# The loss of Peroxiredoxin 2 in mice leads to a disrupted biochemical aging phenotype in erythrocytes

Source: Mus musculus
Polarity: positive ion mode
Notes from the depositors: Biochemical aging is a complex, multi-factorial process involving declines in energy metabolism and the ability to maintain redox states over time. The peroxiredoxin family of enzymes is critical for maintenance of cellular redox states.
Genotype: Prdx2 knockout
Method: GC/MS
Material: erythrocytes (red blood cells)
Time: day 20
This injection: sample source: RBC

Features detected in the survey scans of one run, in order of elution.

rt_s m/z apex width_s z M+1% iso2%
973 134.2 8.4e4 3 - - -
973 279.3 7.2e4 3 - - -
973 356.1 9.1e4 2 - - -
973 357.1 8.0e4 1 - - -
973 88.9 9.3e4 2 - - -
973 190.2 8.5e4 1 - - -
973 71.2 7.5e4 1 - - -
973 179.2 6.9e4 3 - - -
974 96.4 1.5e5 2 - - -
974 430.2 1.1e5 3 - - -
974 210.2 1.1e5 2 - - -
974 219.1 7.9e4 2 - - -
974 87.0 7.8e4 1 - - -
974 222.3 6.9e4 2 - - -
974 265.1 1.6e5 4 - - -
974 280.2 1.4e5 14 - - -
974 204.2 6.8e4 4 - - -
974 89.2 7.0e4 4 - - -
974 131.1 8.5e4 2 - - -
974 162.3 6.5e4 1 - - -
975 72.2 1.9e5 2 - - -
975 313.2 7.1e4 2 - - -
975 55.1 8.2e4 4 - - -
975 120.9 7.5e4 3 - - -
975 161.0 7.0e4 1 - - -
976 135.1 1.5e5 6 - - -
976 251.1 1.1e5 1 - - -
976 253.2 8.4e4 2 - - -
976 195.1 8.8e4 2 - - -
976 96.9 6.8e4 3 - - -
976 163.0 8.3e4 3 - - -
976 503.2 7.4e4 3 - - -
976 202.7 6.6e4 2 - - -
976 430.4 6.5e4 1 - - -
977 203.9 8.8e4 2 - - -
977 189.3 7.3e4 3 - - -
977 190.1 7.0e4 2 - - -
977 325.1 2.5e5 5 - - -
977 264.9 1.7e5 3 - - -
977 179.2 7.6e4 2 - - -
978 279.6 8.9e4 5 - - -
978 194.1 8.6e4 5 - - -
978 188.9 6.7e4 2 - - -
978 222.3 6.4e4 3 - - -
978 340.1 8.9e4 3 - - -
978 161.0 7.6e4 2 - - -
979 133.1 2.5e5 21 - - -
979 401.1 8.6e4 2 - - -
979 295.2 8.5e4 2 - - -
979 357.3 7.2e4 4 - - -
979 416.1 6.6e4 1 - - -
979 149.0 1.1e5 5 - - -
979 145.9 7.3e4 4 - - -
979 178.9 7.1e4 2 - - -
979 326.1 1.3e5 2 - - -
979 223.1 6.9e4 2 - - -
980 119.0 9.8e4 2 - - -
980 117.1 7.9e4 4 - - -
980 197.2 7.0e4 3 - - -
980 146.4 1.5e5 2 - - -
980 279.1 6.4e4 7 - - -
981 96.0 2.8e5 14 - - -
981 430.2 1.2e5 8 - - -
981 71.5 7.5e4 1 - - -
981 268.1 7.4e4 3 - - -
981 81.2 6.5e4 2 - - -
982 354.5 1.2e5 2 - - -
982 75.2 1.3e5 2 - - -
982 203.2 6.7e4 5 - - -
982 309.2 7.2e4 3 - - -
982 295.1 6.8e4 3 - - -
982 284.2 6.8e4 2 - - -
983 266.4 1.0e5 1 - - -
983 163.0 1.0e5 3 - - -
983 162.0 6.9e4 1 - - -
983 340.5 1.6e5 1 - - -
983 220.3 9.4e4 2 - - -
983 118.6 8.1e4 2 - - -
983 310.5 7.1e4 2 - - -
983 129.1 1.5e5 1 1 12 -
983 251.3 1.2e5 1 - - -
983 80.7 8.8e4 1 - - -
983 503.3 6.6e4 5 - - -
983 146.3 1.5e5 2 - - -
983 97.2 7.4e4 4 - - -
983 57.2 7.3e4 2 - - -
984 312.3 2.3e5 1 1 31 -
984 210.2 7.8e4 7 - - -
984 489.3 7.7e4 2 1 48 -
984 131.1 7.3e4 3 - - -
984 128.5 6.7e4 1 - - -
984 249.0 1.2e5 3 - - -
984 71.2 6.8e4 2 - - -
984 237.1 6.5e4 1 - - -
984 72.3 2.5e5 1 - - -
984 190.1 8.3e4 3 - - -
985 86.6 6.6e4 2 - - -
985 176.5 9.0e4 3 - - -
985 76.3 6.4e4 3 - - -
985 324.8 1.6e5 3 - - -
985 328.9 6.9e4 2 - - -
985 95.9 2.0e5 4 - - -
985 416.2 7.1e4 1 - - -
986 205.0 1.9e5 6 - - -
986 251.2 9.8e4 2 - - -
986 59.1 9.3e4 5 - - -
986 324.2 8.5e4 2 - - -
986 81.0 6.7e4 6 - - -
986 280.3 2.2e5 3 - - -
986 270.1 6.6e4 1 - - -
987 219.2 8.4e4 2 - - -
987 204.0 7.5e4 6 - - -
987 414.9 7.3e4 4 - - -
987 129.1 6.8e4 2 - - -
988 133.3 1.8e5 5 - - -
988 131.2 8.6e4 2 - - -
988 71.8 9.2e4 1 - - -
988 268.2 8.9e4 4 - - -
988 326.3 8.7e4 2 - - -
989 265.0 1.4e5 3 - - -
989 269.2 1.0e5 1 - - -
989 328.1 8.0e4 4 - - -
989 279.2 8.8e4 6 - - -
989 77.0 7.4e4 3 - - -
989 179.2 8.7e4 1 - - -
989 190.1 7.5e4 5 - - -
989 95.2 6.5e4 3 - - -
990 195.1 8.6e4 3 - - -
990 194.1 7.9e4 2 - - -
990 192.1 1.6e5 4 - - -
990 429.6 1.3e5 5 - - -
990 219.2 7.8e4 2 - - -
990 132.2 7.3e4 3 - - -
991 148.1 1.9e5 2 - - -
991 279.8 1.1e5 2 - - -
991 163.1 7.8e4 3 - - -
991 77.2 7.0e4 3 - - -
991 72.2 1.9e5 3 - - -
991 118.8 8.7e4 3 - - -
992 431.3 8.0e4 2 - - -
992 399.1 6.9e4 2 - - -
992 205.2 2.1e5 9 - - -
992 354.7 1.3e5 1 - - -
992 135.1 1.1e5 11 - - -
992 430.2 1.0e5 4 - - -
992 96.9 7.5e4 2 - - -
992 176.0 6.6e4 1 - - -
993 249.0 1.2e5 2 - - -
993 284.2 9.8e4 2 - - -
993 253.0 7.2e4 5 - - -
993 239.1 7.2e4 3 - - -
993 121.0 6.8e4 2 1 17 -
993 148.3 1.2e5 2 - - -
993 178.9 7.4e4 5 - - -
993 220.6 6.5e4 3 - - -
993 95.8 1.3e5 2 - - -
993 162.8 7.4e4 3 - - -
994 149.1 1.4e5 2 - - -
994 249.2 9.6e4 2 - - -
994 119.1 7.1e4 3 - - -
994 343.1 1.5e5 3 - - -
994 264.7 7.7e4 1 - - -
994 163.2 7.2e4 2 - - -
995 194.1 9.2e4 2 - - -
995 197.1 8.0e4 2 - - -
995 189.7 7.5e4 1 - - -
995 268.1 6.4e4 5 - - -
995 357.2 6.3e4 4 - - -
996 248.6 8.7e4 2 - - -
996 428.6 1.0e5 1 - - -
996 266.2 1.1e5 4 - - -
996 354.4 1.0e5 2 - - -
996 279.1 7.7e4 2 - - -
996 195.1 7.5e4 3 - - -
996 253.3 6.4e4 2 - - -
996 356.2 1.1e5 3 - - -
997 415.1 1.5e5 2 - - -
997 279.8 9.0e4 2 - - -
997 210.3 6.8e4 5 - - -
997 176.5 1.2e5 1 - - -
997 401.1 1.0e5 3 - - -
997 203.3 7.7e4 4 - - -
998 197.2 7.2e4 2 - - -
998 72.4 2.7e5 2 - - -
998 339.3 8.0e4 8 - - -
998 119.0 9.8e4 2 - - -
998 131.3 7.7e4 3 - - -
998 220.2 6.7e4 2 - - -
998 280.3 1.8e5 4 - - -
998 251.1 9.5e4 2 - - -
999 190.6 1.6e5 2 - - -
999 279.1 6.9e4 2 - - -
999 253.1 1.0e5 3 - - -
999 96.6 9.0e4 1 - - -
999 162.8 7.2e4 1 - - -
999 248.6 1.2e5 2 - - -
1000 210.0 8.7e4 3 - - -
1000 134.1 8.3e4 6 - - -
1000 295.2 7.4e4 5 - - -
1000 145.1 6.4e4 2 - - -
1000 148.8 1.0e5 2 - - -
1000 179.1 8.3e4 4 - - -
1000 197.2 8.1e4 1 - - -
1001 163.1 7.5e4 7 - - -
1001 195.1 9.6e4 2 - - -
1001 356.1 8.5e4 3 - - -
1001 146.1 8.3e4 2 - - -
1001 120.6 8.2e4 3 - - -
1001 248.7 8.4e4 2 - - -
1002 97.1 7.4e4 3 - - -
1002 279.4 6.7e4 2 - - -
1002 220.7 1.0e5 2 - - -
1002 72.2 2.3e5 6 - - -
1002 292.9 7.3e4 3 - - -
1002 294.9 6.5e4 3 - - -
1003 355.5 9.5e4 1 - - -
1003 402.1 7.9e4 1 - - -
1003 315.2 6.4e4 1 - - -
1003 206.2 3.0e5 3 - - -
1003 146.7 2.8e5 1 - - -
1003 431.1 7.3e4 1 - - -
1004 204.5 1.2e5 4 - - -
1004 339.2 6.9e4 2 - - -
1004 205.4 1.7e5 3 - - -
1004 119.0 1.1e5 5 - - -
1004 284.1 7.4e4 5 - - -
1004 134.2 7.3e4 2 - - -
1004 71.9 9.5e4 2 - - -
1005 146.3 1.3e5 3 - - -
1005 328.0 8.6e4 2 - - -
1005 399.1 8.0e4 3 - - -
1005 145.6 6.5e4 1 - - -
1005 295.2 7.2e4 3 - - -
1005 239.1 7.0e4 2 - - -
1005 252.3 6.3e4 2 - - -
1006 197.1 9.8e4 2 - - -
1006 132.1 8.5e4 2 - - -
1006 313.6 7.0e4 1 - - -
1006 190.2 6.9e4 6 - - -
1006 218.7 6.6e4 4 - - -
1006 222.1 6.5e4 4 - - -
1006 324.6 1.1e5 4 - - -
1006 119.2 6.4e4 4 - - -
1006 77.1 7.4e4 3 - - -
1006 203.2 6.7e4 4 - - -
1007 251.0 1.1e5 8 - - -
1007 202.3 7.4e4 1 - - -
1007 340.1 1.5e5 2 - - -
1007 219.2 9.0e4 2 - - -
1007 131.8 9.0e4 2 - - -
1007 339.1 8.0e4 1 - - -
1007 205.9 2.2e5 1 - - -
1007 326.1 1.1e5 5 - - -
1008 280.2 1.2e5 3 - - -
1008 356.1 9.1e4 5 - - -
1008 96.9 7.2e4 2 - - -
1008 177.0 1.3e5 5 - - -
1008 117.1 8.7e4 3 - - -
1008 189.7 6.9e4 4 - - -
1008 250.3 6.5e4 3 - - -
1008 59.1 9.0e4 4 - - -
1009 339.6 7.9e4 3 - - -
1009 176.2 7.2e4 3 - - -
1009 89.1 7.4e4 2 - - -
1009 329.1 7.3e4 3 - - -
1009 219.1 8.2e4 2 - - -
1009 279.7 7.4e4 2 - - -
1009 220.8 1.5e5 2 - - -
1009 146.5 1.2e5 2 - - -
1009 269.2 6.9e4 2 - - -
1010 96.0 2.9e5 17 - - -
1010 176.8 7.3e4 2 - - -
1010 194.2 1.0e5 4 - - -
1011 205.7 2.3e5 3 - - -
1011 357.1 8.9e4 1 - - -
1011 253.0 1.3e5 1 - - -
1011 222.3 6.5e4 5 - - -
1011 145.9 8.7e4 2 - - -
1011 280.4 2.7e5 3 - - -
1011 431.0 8.0e4 3 - - -
1012 266.5 9.0e4 2 - - -
1012 197.2 8.0e4 3 - - -
1012 503.5 6.6e4 1 - - -
1012 177.1 1.4e5 4 - - -
1013 430.1 1.2e5 3 - - -
1013 223.0 6.4e4 2 - - -
1013 279.2 9.8e4 1 - - -
1013 344.1 7.1e4 3 - - -
1014 115.1 8.0e4 1 - - -
1014 339.0 6.5e4 2 - - -
1014 204.6 1.4e5 1 - - -
1014 265.5 8.7e4 2 - - -
1014 284.2 6.7e4 1 - - -
1014 279.9 1.1e5 2 - - -
1014 328.1 7.8e4 6 - - -
1014 117.1 6.5e4 1 - - -
1015 131.1 8.7e4 5 - - -
1015 189.8 6.8e4 1 - - -
1015 205.1 2.2e5 5 - - -
1015 77.1 9.5e4 1 - - -
1015 253.1 7.3e4 3 - - -
1015 220.2 7.1e4 2 - - -
1015 96.6 1.6e5 2 - - -
1016 222.2 1.1e5 1 - - -
1016 203.2 1.1e5 4 - - -
1016 210.1 1.0e5 3 - - -
1016 78.1 8.6e4 2 - - -
1016 401.1 7.9e4 1 1 36 -
1016 71.5 7.8e4 3 - - -
1016 430.0 1.1e5 2 - - -
1016 339.7 7.0e4 1 - - -
1016 103.0 6.8e4 1 - - -
1016 189.1 8.0e4 1 - - -
1017 129.2 7.6e4 2 - - -
1017 265.3 9.2e4 2 - - -
1017 134.9 7.4e4 2 - - -
1017 133.9 6.5e4 5 - - -
1017 249.1 1.4e5 3 - - -
1017 204.0 8.8e4 4 - - -
1017 339.3 8.2e4 2 - - -
1018 72.0 7.7e4 2 - - -
1018 219.2 7.7e4 1 - - -
1018 269.1 7.5e4 7 - - -
1019 194.1 8.4e4 2 - - -
1019 220.3 7.3e4 2 - - -
1019 118.7 7.6e4 2 - - -
1019 59.1 1.1e5 1 - - -
1019 279.4 7.1e4 2 - - -
1019 135.1 1.1e5 10 - - -
1019 250.2 6.8e4 2 - - -
1020 266.2 6.9e4 1 - - -
1020 177.4 9.2e4 1 - - -
1020 203.4 8.3e4 1 - - -
1020 399.1 8.2e4 1 - - -
1020 189.2 7.8e4 3 - - -
1020 205.2 1.6e5 3 - - -
1020 95.6 1.6e5 2 - - -
1020 248.2 6.9e4 2 - - -
1021 356.2 1.2e5 3 - - -
1021 325.6 6.7e4 4 - - -
1021 285.2 6.4e4 2 - - -
1021 223.3 7.3e4 1 - - -
1021 204.8 1.4e5 3 - - -
1021 96.1 2.6e5 4 - - -
1021 96.8 1.0e5 4 - - -
1021 55.1 6.7e4 6 - - -
1022 253.0 9.5e4 2 - - -
1022 132.3 8.7e4 2 - - -
1022 357.1 8.4e4 2 - - -
1022 116.9 8.0e4 7 - - -
1022 204.3 7.5e4 4 - - -
1022 72.3 2.2e5 3 - - -
1022 148.1 1.5e5 2 - - -
1022 268.0 7.9e4 1 - - -
1022 95.7 1.3e5 1 - - -
1022 77.1 7.8e4 3 - - -
1023 149.2 1.3e5 4 - - -
1023 284.1 8.2e4 2 - - -
1023 401.1 7.5e4 3 - - -
1023 249.3 1.1e5 1 - - -
1023 134.6 7.9e4 1 - - -
1023 429.9 7.3e4 3 - - -
1023 219.2 6.7e4 5 - - -
1023 118.1 6.4e4 2 - - -
1023 205.5 2.1e5 2 - - -
1023 269.1 9.9e4 2 - - -
1023 197.3 7.2e4 9 - - -
1024 326.1 1.3e5 4 - - -
1024 96.5 1.3e5 3 - - -
1024 264.8 1.1e5 4 - - -
1024 189.3 6.5e4 2 - - -
1024 431.1 8.6e4 3 - - -
1024 118.6 7.5e4 2 - - -
1024 203.9 7.3e4 3 - - -
1024 197.1 7.7e4 3 - - -
1025 295.2 9.3e4 1 - - -
1025 71.4 6.9e4 2 - - -
1025 119.1 8.9e4 6 - - -
1025 95.6 7.8e4 1 - - -
1026 135.2 1.4e5 2 1 17 -
1026 339.2 1.0e5 1 - - -
1026 280.1 1.1e5 2 - - -
1026 253.1 9.6e4 2 - - -
1026 400.0 6.4e4 3 - - -
1027 265.3 9.4e4 2 - - -
1027 78.2 6.5e4 3 - - -
1027 415.1 1.2e5 3 - - -
1027 202.9 8.2e4 2 - - -
1027 190.4 9.2e4 3 - - -
1027 118.5 7.4e4 2 - - -
1027 329.0 7.4e4 1 - - -
1027 135.1 1.3e5 8 - - -
1028 204.4 1.1e5 5 - - -
1028 77.1 1.0e5 2 - - -
1028 251.1 1.0e5 7 - - -
1028 165.0 8.0e4 1 - - -
1028 71.2 7.9e4 2 - - -
1028 132.4 1.2e5 3 - - -
1028 311.3 1.7e5 4 - - -
1028 416.1 1.1e5 1 - - -
